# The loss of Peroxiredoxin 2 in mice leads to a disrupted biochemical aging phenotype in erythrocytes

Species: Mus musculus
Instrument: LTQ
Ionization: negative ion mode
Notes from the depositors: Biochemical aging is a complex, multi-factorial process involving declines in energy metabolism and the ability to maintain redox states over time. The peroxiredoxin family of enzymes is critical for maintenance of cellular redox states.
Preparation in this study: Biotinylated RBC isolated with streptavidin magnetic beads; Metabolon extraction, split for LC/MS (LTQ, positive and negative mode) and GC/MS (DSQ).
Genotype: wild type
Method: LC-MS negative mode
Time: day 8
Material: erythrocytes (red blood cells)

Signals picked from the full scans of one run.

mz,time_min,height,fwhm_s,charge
478.6,4.41,1.4e3,6,-
336.7,4.41,1.4e3,5,-
322.7,4.41,1.3e3,2,-
407.6,4.42,1.9e3,4,-
468.3,4.42,1.7e3,6,-
455.2,4.42,1.4e3,8,-
206.2,4.43,5.7e3,3,-
446.4,4.43,1.7e3,4,-
430.7,4.43,1.4e3,5,-
242.2,4.44,3.4e3,6,-
419.1,4.44,2.2e3,4,-
484.6,4.44,1.9e3,4,-
289.0,4.44,1.9e3,7,-
567.7,4.44,1.7e3,4,-
335.5,4.44,1.6e3,4,-
408.4,4.44,1.6e3,3,-
442.7,4.44,1.5e3,10,-
559.6,4.44,1.4e3,4,-
492.0,4.44,1.4e3,6,-
542.0,4.44,1.9e3,5,-
634.3,4.44,1.7e3,3,-
530.6,4.44,1.6e3,9,-
445.7,4.44,1.4e3,9,-
497.7,4.44,1.3e3,6,-
257.2,4.45,6.4e3,3,1
417.8,4.45,3.6e3,5,-
265.1,4.45,2.1e3,20,-
321.7,4.45,1.6e3,4,-
404.6,4.45,1.5e3,14,-
692.5,4.45,1.4e3,8,-
324.4,4.45,1.4e3,8,-
605.1,4.45,1.4e3,2,-
655.1,4.45,1.4e3,3,-
347.9,4.46,4.7e3,3,-
262.2,4.46,4.3e3,2,-
286.6,4.46,3.1e3,5,-
348.9,4.46,2.8e3,3,-
266.4,4.46,2.6e3,6,-
331.5,4.46,2.5e3,5,-
371.5,4.46,1.9e3,11,-
